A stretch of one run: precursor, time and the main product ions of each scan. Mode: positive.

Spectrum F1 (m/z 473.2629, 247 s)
mass=155.0298, height=15
mass=309.2184, height=20
mass=329.1497, height=24
mass=355.0646, height=12
mass=357.2537, height=30
mass=409.1085, height=13
mass=413.1747, height=44
mass=415.1244, height=61
mass=437.2532, height=67
mass=455.3197, height=100

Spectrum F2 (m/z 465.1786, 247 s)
mass=331.1429, height=5
mass=387.1845, height=64
mass=409.0798, height=45
mass=433.1180, height=100

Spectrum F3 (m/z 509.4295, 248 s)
mass=153.9963, height=28
mass=356.1854, height=100
mass=478.2757, height=28
mass=491.2309, height=4

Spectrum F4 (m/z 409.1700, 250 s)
mass=331.1449, height=63
mass=377.1003, height=100

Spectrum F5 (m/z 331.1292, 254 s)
mass=82.9758, height=17
mass=101.0597, height=8
mass=174.9227, height=90
mass=180.9751, height=10
mass=227.0217, height=11
mass=231.0036, height=49
mass=275.0081, height=100
mass=313.1328, height=4

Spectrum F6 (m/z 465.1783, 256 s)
mass=331.0548, height=5
mass=377.0189, height=3
mass=387.1047, height=66
mass=409.0155, height=51
mass=433.0677, height=100

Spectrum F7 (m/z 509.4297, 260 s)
mass=123.1193, height=3
mass=154.0127, height=30
mass=356.2478, height=100
mass=465.2236, height=3
mass=478.3276, height=26
mass=491.3706, height=7

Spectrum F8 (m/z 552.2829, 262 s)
mass=134.0606, height=7
mass=223.9724, height=8
mass=236.9406, height=7
mass=331.1307, height=39
mass=377.0881, height=14
mass=387.1936, height=60
mass=409.1143, height=28
mass=433.1523, height=100
mass=465.1779, height=68
mass=526.4117, height=7

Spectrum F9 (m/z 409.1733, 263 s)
mass=245.1945, height=2
mass=331.1194, height=38
mass=352.0136, height=6
mass=353.1530, height=3
mass=377.0875, height=56
mass=391.2365, height=4
mass=409.1742, height=100

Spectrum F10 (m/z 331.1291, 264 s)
mass=83.0296, height=15
mass=101.0219, height=6
mass=174.9298, height=82
mass=180.9420, height=9
mass=226.9847, height=9
mass=231.0237, height=43
mass=275.0187, height=100

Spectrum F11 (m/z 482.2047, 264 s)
mass=117.1088, height=9
mass=140.1433, height=100
mass=141.1464, height=14
mass=170.8045, height=10
mass=339.2512, height=36
mass=342.2628, height=34
mass=417.4453, height=9
mass=426.1190, height=10
mass=434.0349, height=9
mass=453.0879, height=24

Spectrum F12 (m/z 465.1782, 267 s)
mass=331.1546, height=5
mass=387.1106, height=67
mass=409.0484, height=23
mass=433.0877, height=100

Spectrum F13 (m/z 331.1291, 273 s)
mass=83.0371, height=16
mass=101.0887, height=5
mass=174.9628, height=83
mass=181.0536, height=7
mass=227.1153, height=10
mass=231.0717, height=43
mass=275.0766, height=100

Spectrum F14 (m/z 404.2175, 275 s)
mass=161.2020, height=36
mass=274.8720, height=37
mass=288.1158, height=34
mass=333.2352, height=44
mass=348.2456, height=33
mass=349.0674, height=66
mass=367.4328, height=39
mass=368.2707, height=100
mass=386.3768, height=58
mass=387.1253, height=70

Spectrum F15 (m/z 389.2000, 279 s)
mass=175.0151, height=7
mass=176.0186, height=5
mass=177.0195, height=5
mass=232.0807, height=3
mass=233.0825, height=4
mass=276.0709, height=3
mass=277.0724, height=6
mass=332.1333, height=32
mass=333.1352, height=100
mass=389.1991, height=14

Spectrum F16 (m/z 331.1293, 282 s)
mass=83.0223, height=17
mass=101.1197, height=8
mass=174.9943, height=78
mass=181.0206, height=9
mass=227.0295, height=9
mass=231.0621, height=47
mass=275.1016, height=100
mass=313.3465, height=3

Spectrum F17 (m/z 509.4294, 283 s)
mass=123.0736, height=4
mass=154.0323, height=26
mass=356.1940, height=100
mass=357.2093, height=4
mass=453.1421, height=24
mass=478.3262, height=28
mass=491.3062, height=6

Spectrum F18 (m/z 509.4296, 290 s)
mass=154.0701, height=31
mass=356.2410, height=100
mass=453.0735, height=12
mass=478.3385, height=32
mass=491.3411, height=5

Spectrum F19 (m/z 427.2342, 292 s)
mass=269.2217, height=43
mass=287.1668, height=12
mass=315.1060, height=9
mass=344.8367, height=13
mass=367.0505, height=20
mass=368.7806, height=24
mass=391.2771, height=13
mass=409.2571, height=100
mass=410.3062, height=50
mass=419.3429, height=7

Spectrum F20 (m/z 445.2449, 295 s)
mass=333.1220, height=9
mass=362.9849, height=12
mass=385.2040, height=19
mass=387.0855, height=12
mass=391.1581, height=10
mass=400.2594, height=6
mass=401.3538, height=9
mass=409.2694, height=17
mass=427.3174, height=100
mass=429.0961, height=17

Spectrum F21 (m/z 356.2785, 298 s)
mass=80.9800, height=17
mass=98.0864, height=11
mass=123.0124, height=100
mass=140.0372, height=80
mass=153.9879, height=21
mass=185.0957, height=7
mass=199.0373, height=14
mass=297.1181, height=22
mass=338.3761, height=15
mass=339.2751, height=17

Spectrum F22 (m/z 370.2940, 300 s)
mass=81.0498, height=10
mass=84.9891, height=32
mass=98.0269, height=6
mass=123.0506, height=67
mass=154.0793, height=27
mass=191.0779, height=18
mass=199.1136, height=18
mass=209.1799, height=20
mass=217.1598, height=6
mass=311.2444, height=100

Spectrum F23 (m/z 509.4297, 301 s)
mass=154.1012, height=30
mass=356.2736, height=100
mass=453.1257, height=6
mass=478.3786, height=30
mass=491.1074, height=7

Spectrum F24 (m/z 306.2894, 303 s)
mass=123.0922, height=28
mass=185.8568, height=24
mass=191.0669, height=25
mass=220.9525, height=39
mass=227.0558, height=21
mass=247.8604, height=17
mass=260.2762, height=23
mass=274.2038, height=22
mass=288.2181, height=100
mass=289.0203, height=48

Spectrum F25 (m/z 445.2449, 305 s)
mass=333.1084, height=46
mass=362.9932, height=25
mass=385.2549, height=26
mass=386.9528, height=36
mass=391.2285, height=16
mass=392.7780, height=13
mass=409.3031, height=29
mass=427.1152, height=100
mass=427.8359, height=13
mass=429.0497, height=49

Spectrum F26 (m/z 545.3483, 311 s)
mass=419.1787, height=3
mass=460.6806, height=3
mass=485.1024, height=14
mass=486.8751, height=7
mass=489.1561, height=3
mass=509.3517, height=100
mass=526.7200, height=4
mass=527.4315, height=17

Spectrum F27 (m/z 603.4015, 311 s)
mass=155.0102, height=63
mass=175.1480, height=11
mass=189.1633, height=15
mass=203.1789, height=15
mass=259.2417, height=17
mass=269.2257, height=46
mass=287.2362, height=100
mass=317.0654, height=8
mass=361.2732, height=27
mass=441.2375, height=20

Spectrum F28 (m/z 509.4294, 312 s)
mass=123.0293, height=3
mass=154.0436, height=29
mass=339.1349, height=3
mass=356.1705, height=100
mass=453.1256, height=9
mass=478.3276, height=28
mass=491.2518, height=5

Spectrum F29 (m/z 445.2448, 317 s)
mass=333.1575, height=46
mass=363.0452, height=12
mass=381.2918, height=11
mass=385.3356, height=19
mass=387.1349, height=22
mass=399.3855, height=25
mass=401.2533, height=19
mass=409.2876, height=36
mass=427.2736, height=100
mass=429.1373, height=20

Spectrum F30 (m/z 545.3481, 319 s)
mass=183.8987, height=4
mass=300.1409, height=4
mass=419.1521, height=5
mass=509.4551, height=100
mass=513.3369, height=6
mass=527.3518, height=14

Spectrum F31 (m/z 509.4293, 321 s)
mass=154.0484, height=35
mass=356.1858, height=100
mass=453.1407, height=19
mass=478.3312, height=27
mass=491.3076, height=4

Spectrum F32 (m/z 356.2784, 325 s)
mass=81.1084, height=11
mass=123.0602, height=100
mass=140.1125, height=99
mass=154.2030, height=51
mass=185.1031, height=7
mass=199.0677, height=7
mass=256.2393, height=9
mass=297.1979, height=10
mass=338.2643, height=18
mass=356.2825, height=55

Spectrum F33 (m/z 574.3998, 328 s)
mass=431.4161, height=24
mass=447.0667, height=10
mass=487.3738, height=100
mass=489.2679, height=27
mass=515.3964, height=13
mass=538.6606, height=14
mass=539.3713, height=10
mass=555.5253, height=27
mass=556.4742, height=60
mass=557.4526, height=90

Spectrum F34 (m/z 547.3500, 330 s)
mass=362.3165, height=15
mass=455.9592, height=10
mass=487.1463, height=61
mass=488.3848, height=18
mass=509.4682, height=92
mass=511.4286, height=37
mass=515.3906, height=13
mass=528.5082, height=50
mass=529.4520, height=100
mass=530.3051, height=85

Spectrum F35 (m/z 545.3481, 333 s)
mass=184.1022, height=6
mass=360.3922, height=4
mass=362.1736, height=5
mass=415.1375, height=4
mass=485.1993, height=7
mass=509.4297, height=100
mass=510.6195, height=5
mass=515.1894, height=5
mass=527.2551, height=18
mass=528.4282, height=7

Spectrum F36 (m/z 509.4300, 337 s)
mass=123.0965, height=4
mass=154.1250, height=26
mass=356.2271, height=100
mass=453.1403, height=28
mass=454.2321, height=4
mass=478.4349, height=29
mass=491.2521, height=6

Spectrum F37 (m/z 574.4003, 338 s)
mass=117.9706, height=11
mass=139.1110, height=9
mass=247.8849, height=9
mass=292.6902, height=10
mass=375.1712, height=100
mass=377.1963, height=15
mass=405.9930, height=9
mass=431.2326, height=80
mass=487.2925, height=19
mass=516.2471, height=9

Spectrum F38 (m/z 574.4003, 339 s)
mass=431.2170, height=27
mass=487.2042, height=100
mass=514.1821, height=26
mass=515.1401, height=10
mass=516.1224, height=9
mass=517.3875, height=8
mass=539.1644, height=9
mass=555.3929, height=18
mass=556.4390, height=41
mass=557.3683, height=25

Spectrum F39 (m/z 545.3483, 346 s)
mass=96.9966, height=19
mass=184.0305, height=6
mass=348.3606, height=11
mass=373.1841, height=9
mass=484.3604, height=9
mass=502.3393, height=6
mass=509.4775, height=91
mass=526.3425, height=58
mass=527.3747, height=100
mass=528.2318, height=24

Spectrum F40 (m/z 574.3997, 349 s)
mass=375.0852, height=7
mass=420.4286, height=5
mass=431.1488, height=30
mass=451.4737, height=11
mass=452.4048, height=14
mass=487.1739, height=100
mass=514.0454, height=15
mass=555.4757, height=6
mass=556.3633, height=26
mass=557.2640, height=8

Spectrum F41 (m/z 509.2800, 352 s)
mass=122.9794, height=4
mass=154.0734, height=32
mass=339.2164, height=4
mass=356.2669, height=100
mass=453.1719, height=65
mass=454.2712, height=3
mass=478.3635, height=33
mass=491.3463, height=8

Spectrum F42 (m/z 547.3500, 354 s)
mass=208.2354, height=16
mass=364.3754, height=18
mass=408.3366, height=19
mass=475.5786, height=16
mass=487.3420, height=66
mass=488.3478, height=24
mass=528.5493, height=38
mass=529.4822, height=89
mass=530.3395, height=100
mass=547.3527, height=89

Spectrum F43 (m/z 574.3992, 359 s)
mass=394.4478, height=3
mass=402.3521, height=5
mass=431.3482, height=32
mass=468.9449, height=4
mass=476.0117, height=3
mass=481.2361, height=14
mass=487.2185, height=100
mass=538.3246, height=3
mass=555.4364, height=7
mass=556.6107, height=14

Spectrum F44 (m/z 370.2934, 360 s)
mass=81.0791, height=10
mass=98.0445, height=11
mass=123.0252, height=100
mass=149.0754, height=4
mass=154.0949, height=42
mass=199.2414, height=23
mass=217.1901, height=11
mass=339.3156, height=9

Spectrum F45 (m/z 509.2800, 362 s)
mass=154.0345, height=29
mass=339.1961, height=4
mass=356.1945, height=100
mass=453.1137, height=50
mass=478.3242, height=25
mass=491.2335, height=5

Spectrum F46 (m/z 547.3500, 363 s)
mass=319.2026, height=13
mass=487.2139, height=31
mass=488.2824, height=18
mass=509.4114, height=45
mass=511.3869, height=22
mass=515.4400, height=14
mass=528.4844, height=29
mass=529.3995, height=100
mass=530.3966, height=79
mass=547.3551, height=51

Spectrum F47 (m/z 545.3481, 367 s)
mass=184.0758, height=25
mass=185.0926, height=7
mass=471.2002, height=6
mass=483.1923, height=4
mass=484.2308, height=15
mass=487.3890, height=6
mass=509.3534, height=100
mass=527.2760, height=51
mass=528.2678, height=7
mass=536.7858, height=6

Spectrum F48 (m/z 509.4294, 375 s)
mass=154.0878, height=29
mass=356.2850, height=100
mass=453.2460, height=4
mass=478.3956, height=28
mass=491.3979, height=6

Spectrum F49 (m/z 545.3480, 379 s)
mass=183.9921, height=100
mass=184.9915, height=17
mass=509.3474, height=5
mass=526.2498, height=28
mass=527.2640, height=54

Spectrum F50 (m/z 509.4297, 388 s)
mass=154.0910, height=27
mass=356.2894, height=100
mass=385.2880, height=3
mass=478.4033, height=28

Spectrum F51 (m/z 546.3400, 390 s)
mass=104.1067, height=6
mass=184.0731, height=100
mass=185.0767, height=37
mass=186.0775, height=24
mass=528.3340, height=3

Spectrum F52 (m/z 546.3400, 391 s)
mass=183.9703, height=100
mass=184.9690, height=38
mass=185.9750, height=18
mass=527.2430, height=28
mass=528.2496, height=84
mass=529.2571, height=18

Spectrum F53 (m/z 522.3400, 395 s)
mass=104.1066, height=4
mass=184.0729, height=100
mass=185.0766, height=38
mass=186.0772, height=29
mass=504.3344, height=3

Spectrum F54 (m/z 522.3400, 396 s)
mass=184.0440, height=100
mass=185.0378, height=41
mass=186.0220, height=26
mass=502.3435, height=3
mass=503.3459, height=13
mass=504.3225, height=84

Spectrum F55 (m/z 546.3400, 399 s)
mass=104.1066, height=39
mass=105.1099, height=11
mass=184.0730, height=100
mass=185.0766, height=33
mass=186.0773, height=17
mass=527.3320, height=3
mass=528.3341, height=7
mass=546.3455, height=15

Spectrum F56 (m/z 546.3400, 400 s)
mass=183.9932, height=45
mass=184.9913, height=16
mass=186.0017, height=6
mass=526.4847, height=5
mass=527.2841, height=100
mass=528.2574, height=82
mass=529.3447, height=3

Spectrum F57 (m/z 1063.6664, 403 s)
mass=104.1067, height=57
mass=124.9996, height=3
mass=184.0730, height=100
mass=502.3283, height=9
mass=520.3388, height=47
mass=526.3282, height=9
mass=544.3388, height=47

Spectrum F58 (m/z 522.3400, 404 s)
mass=183.9829, height=32
mass=184.9669, height=15
mass=185.9757, height=8
mass=502.2637, height=3
mass=503.2742, height=27
mass=504.2686, height=100

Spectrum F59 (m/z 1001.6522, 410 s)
mass=104.1067, height=56
mass=184.0730, height=100
mass=258.1093, height=3
mass=464.3132, height=10
mass=482.3233, height=52
mass=502.3285, height=10
mass=520.3388, height=53

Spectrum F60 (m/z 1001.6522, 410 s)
mass=464.2092, height=13
mass=482.2410, height=82
mass=496.2327, height=6
mass=502.2419, height=17
mass=520.2440, height=100
mass=534.2482, height=7
mass=585.3230, height=26
mass=623.3424, height=27

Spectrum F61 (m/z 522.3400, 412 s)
mass=184.0531, height=27
mass=185.0593, height=12
mass=186.0337, height=8
mass=502.3246, height=4
mass=503.3774, height=18
mass=504.3137, height=100

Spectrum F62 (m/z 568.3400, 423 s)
mass=104.1068, height=27
mass=146.9817, height=35
mass=184.0732, height=15
mass=363.2889, height=14
mass=385.2710, height=8
mass=509.2634, height=100
mass=568.3369, height=26

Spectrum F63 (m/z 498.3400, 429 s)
mass=104.1066, height=4
mass=184.0729, height=100
mass=185.0766, height=41
mass=186.0773, height=34
mass=480.3346, height=3

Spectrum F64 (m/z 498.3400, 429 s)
mass=183.9713, height=100
mass=184.9590, height=42
mass=185.9648, height=28
mass=478.3229, height=5
mass=479.2599, height=41
mass=480.2458, height=87

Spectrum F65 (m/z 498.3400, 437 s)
mass=104.1067, height=10
mass=105.1102, height=3
mass=184.0731, height=100
mass=185.0766, height=41
mass=186.0775, height=32
mass=480.3348, height=5
mass=498.3403, height=7

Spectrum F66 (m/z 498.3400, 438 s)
mass=104.0010, height=3
mass=184.0463, height=100
mass=185.0190, height=40
mass=186.1264, height=27
mass=478.3339, height=4
mass=479.3456, height=30
mass=480.3307, height=94

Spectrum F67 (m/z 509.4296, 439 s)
mass=154.0951, height=26
mass=184.0563, height=19
mass=185.0498, height=6
mass=356.2617, height=100
mass=385.2529, height=4
mass=451.1140, height=4
mass=478.3839, height=30
mass=490.4153, height=5
mass=491.3272, height=42

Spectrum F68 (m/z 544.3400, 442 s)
mass=104.1067, height=19
mass=146.9816, height=62
mass=184.0731, height=46
mass=339.2891, height=32
mass=361.2712, height=4
mass=485.2630, height=100
mass=526.3282, height=5
mass=544.3370, height=48

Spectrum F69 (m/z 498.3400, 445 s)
mass=104.1066, height=45
mass=105.1099, height=14
mass=184.0730, height=100
mass=185.0766, height=39
mass=186.0773, height=23
mass=479.3331, height=3
mass=480.3347, height=10
mass=498.3451, height=24

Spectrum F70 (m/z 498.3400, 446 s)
mass=104.0559, height=10
mass=105.0328, height=4
mass=184.0209, height=37
mass=185.0241, height=12
mass=186.0266, height=4
mass=478.4423, height=3
mass=479.3225, height=100
mass=480.3003, height=49

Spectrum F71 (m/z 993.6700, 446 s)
mass=478.2933, height=12
mass=479.3093, height=15
mass=480.3312, height=9
mass=496.3163, height=70
mass=497.3156, height=100
mass=498.2872, height=56
mass=511.3311, height=7
mass=599.4021, height=16
mass=600.3874, height=29
mass=601.3969, height=27

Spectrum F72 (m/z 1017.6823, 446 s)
mass=104.1067, height=16
mass=184.0729, height=100
mass=478.3282, height=5
mass=496.3388, height=26
mass=522.3544, height=6

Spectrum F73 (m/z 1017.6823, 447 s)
mass=478.2367, height=16
mass=496.2416, height=96
mass=504.2568, height=11
mass=510.2431, height=8
mass=522.2496, height=100
mass=536.2462, height=6
mass=625.3182, height=36
mass=679.2775, height=7

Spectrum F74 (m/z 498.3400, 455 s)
mass=104.1066, height=46
mass=105.1099, height=15
mass=184.0729, height=100
mass=185.0765, height=45
mass=186.0772, height=32
mass=480.3347, height=13
mass=498.3444, height=31

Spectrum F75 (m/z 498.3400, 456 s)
mass=104.0678, height=13
mass=105.0629, height=5
mass=184.0191, height=47
mass=185.0172, height=18
mass=186.0300, height=9
mass=478.3662, height=5
mass=479.3034, height=76
mass=480.2867, height=100

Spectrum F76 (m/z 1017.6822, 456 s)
mass=104.1066, height=54
mass=184.0729, height=100
mass=258.1096, height=3
mass=478.3281, height=9
mass=496.3388, height=54
mass=504.3440, height=9
mass=522.3542, height=52

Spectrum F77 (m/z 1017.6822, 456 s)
mass=478.2899, height=15
mass=496.3008, height=89
mass=504.3143, height=16
mass=510.3381, height=6
mass=522.3172, height=100
mass=536.3172, height=6
mass=599.3954, height=27
mass=625.3919, height=30

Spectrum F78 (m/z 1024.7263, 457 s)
mass=104.1066, height=57
mass=184.0729, height=100
mass=258.1099, height=3
mass=478.3281, height=10
mass=496.3387, height=63
mass=511.3883, height=11
mass=529.3987, height=65

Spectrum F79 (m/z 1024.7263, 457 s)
mass=478.2920, height=15
mass=496.3054, height=91
mass=510.3294, height=6
mass=511.3605, height=16
mass=528.5260, height=4
mass=529.3732, height=100
mass=543.3075, height=8
mass=599.3847, height=28
mass=632.4598, height=28

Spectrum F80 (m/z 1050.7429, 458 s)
mass=104.1067, height=59
mass=184.0731, height=100
mass=258.1098, height=4
mass=504.3446, height=9
mass=511.3886, height=10
mass=522.3549, height=58
mass=523.3587, height=8
mass=529.3990, height=60
mass=530.4012, height=6

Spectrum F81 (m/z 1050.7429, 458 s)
mass=504.2847, height=15
mass=511.3425, height=17
mass=522.2941, height=99
mass=528.4648, height=5
mass=529.3107, height=100
mass=536.2946, height=7
mass=543.3344, height=6
mass=625.3375, height=28
mass=632.4163, height=28

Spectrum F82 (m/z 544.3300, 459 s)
mass=104.1067, height=43
mass=146.9816, height=4
mass=485.2629, height=100
mass=544.3365, height=22

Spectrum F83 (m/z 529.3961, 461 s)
mass=184.0228, height=42
mass=184.9999, height=7
mass=511.3675, height=46
mass=512.3408, height=100

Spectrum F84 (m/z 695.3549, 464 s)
mass=184.0581, height=39
mass=231.1294, height=15
mass=423.4271, height=14
mass=598.8365, height=23
mass=631.4890, height=11
mass=637.4777, height=100
mass=663.3076, height=11
mass=677.3837, height=20
mass=686.7948, height=26
mass=695.3486, height=74

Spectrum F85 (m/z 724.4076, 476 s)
mass=500.4223, height=16
mass=554.8150, height=7
mass=621.2985, height=10
mass=624.5368, height=6
mass=637.1991, height=100
mass=664.3895, height=8
mass=665.4999, height=9
mass=688.5171, height=6
mass=706.5179, height=21
mass=707.5001, height=7

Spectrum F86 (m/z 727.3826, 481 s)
mass=244.9495, height=3
mass=369.1820, height=35
mass=456.9724, height=4
mass=458.8714, height=3
mass=557.2070, height=12
mass=580.0740, height=3
mass=613.2689, height=74
mass=668.7391, height=4
mass=669.3314, height=100
mass=727.3915, height=4

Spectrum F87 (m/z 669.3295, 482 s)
mass=181.0259, height=16
mass=245.0936, height=8
mass=283.1090, height=11
mass=313.1198, height=28
mass=369.1823, height=98
mass=383.1981, height=4
mass=501.1439, height=4
mass=557.2056, height=54
mass=613.2686, height=100
mass=669.3314, height=50

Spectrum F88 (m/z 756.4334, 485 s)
mass=283.1078, height=3
mass=313.1199, height=8
mass=369.1823, height=44
mass=557.2053, height=24
mass=613.2682, height=94
mass=669.3311, height=100

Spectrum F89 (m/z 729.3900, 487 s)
mass=313.1194, height=10
mass=369.1807, height=22
mass=370.1848, height=26
mass=425.8496, height=6
mass=558.2072, height=15
mass=559.2151, height=8
mass=614.2701, height=68
mass=615.2723, height=55
mass=670.3333, height=80
mass=671.3351, height=100

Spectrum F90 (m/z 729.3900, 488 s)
mass=669.2479, height=7
mass=670.2325, height=61
mass=671.2251, height=100

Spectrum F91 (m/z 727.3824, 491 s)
mass=115.0097, height=7
mass=120.0156, height=5
mass=369.1809, height=31
mass=452.6751, height=7
mass=557.2037, height=13
mass=560.4001, height=5
mass=613.2663, height=64
mass=669.3304, height=100

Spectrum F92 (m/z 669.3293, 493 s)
mass=181.0257, height=16
mass=245.0934, height=7
mass=283.1089, height=11
mass=313.1195, height=30
mass=369.1820, height=100
mass=383.1978, height=3
mass=501.1427, height=4
mass=557.2051, height=54
mass=613.2680, height=100
mass=669.3307, height=48

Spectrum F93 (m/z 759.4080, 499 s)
mass=164.9202, height=3
mass=184.0730, height=6
mass=189.0311, height=4
mass=241.0618, height=10
mass=245.0931, height=17
mass=371.1967, height=3
mass=401.2077, height=100
mass=701.3552, height=14

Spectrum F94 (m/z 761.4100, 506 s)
mass=164.9201, height=12
mass=184.0731, height=15
mass=241.0623, height=12
mass=245.0933, height=19
mass=246.0962, height=12
mass=401.2081, height=62
mass=402.2112, height=100
mass=403.2137, height=72
mass=679.4187, height=10
mass=703.3604, height=31

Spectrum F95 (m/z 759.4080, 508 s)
mass=189.0307, height=3
mass=241.0616, height=10
mass=245.0931, height=19
mass=371.1977, height=5
mass=401.2082, height=100
mass=701.3564, height=15

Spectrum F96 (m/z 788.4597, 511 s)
mass=184.0726, height=8
mass=189.0302, height=4
mass=241.0621, height=14
mass=245.0932, height=18
mass=371.1962, height=4
mass=401.2079, height=100
mass=701.3554, height=12
mass=788.4531, height=5

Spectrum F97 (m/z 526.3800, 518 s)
mass=183.9964, height=100
mass=184.9801, height=41
mass=185.9591, height=26
mass=506.3234, height=4
mass=507.2951, height=25
mass=508.2729, height=79

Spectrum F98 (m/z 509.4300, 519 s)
mass=104.0247, height=4
mass=154.0481, height=25
mass=198.0401, height=7
mass=356.2220, height=100
mass=449.3457, height=12
mass=478.3460, height=28
mass=491.3138, height=9

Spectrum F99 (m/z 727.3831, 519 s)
mass=146.9809, height=29
mass=184.0733, height=50
mass=313.1209, height=20
mass=369.1826, height=42
mass=487.2791, height=29
mass=545.3831, height=17
mass=546.3497, height=26
mass=557.2054, height=46
mass=613.2695, height=100
mass=669.3284, height=76

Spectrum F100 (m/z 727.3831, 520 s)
mass=546.5294, height=8
mass=584.4393, height=8
mass=639.5491, height=15
mass=640.3440, height=21
mass=668.4700, height=26
mass=669.3945, height=100
mass=691.3553, height=10
mass=695.5524, height=10
mass=709.4930, height=33
mass=710.3307, height=14

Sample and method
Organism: Homo sapiens
Instrument: LTQ Velos ETD
Preparation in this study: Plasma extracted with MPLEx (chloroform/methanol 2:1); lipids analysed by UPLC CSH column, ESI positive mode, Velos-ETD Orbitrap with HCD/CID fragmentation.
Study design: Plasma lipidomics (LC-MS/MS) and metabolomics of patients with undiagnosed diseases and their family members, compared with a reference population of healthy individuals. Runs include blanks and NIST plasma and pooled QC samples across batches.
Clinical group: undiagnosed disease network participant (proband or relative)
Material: blood plasma
Method: LC-MS/MS lipidomics, positive mode
Project: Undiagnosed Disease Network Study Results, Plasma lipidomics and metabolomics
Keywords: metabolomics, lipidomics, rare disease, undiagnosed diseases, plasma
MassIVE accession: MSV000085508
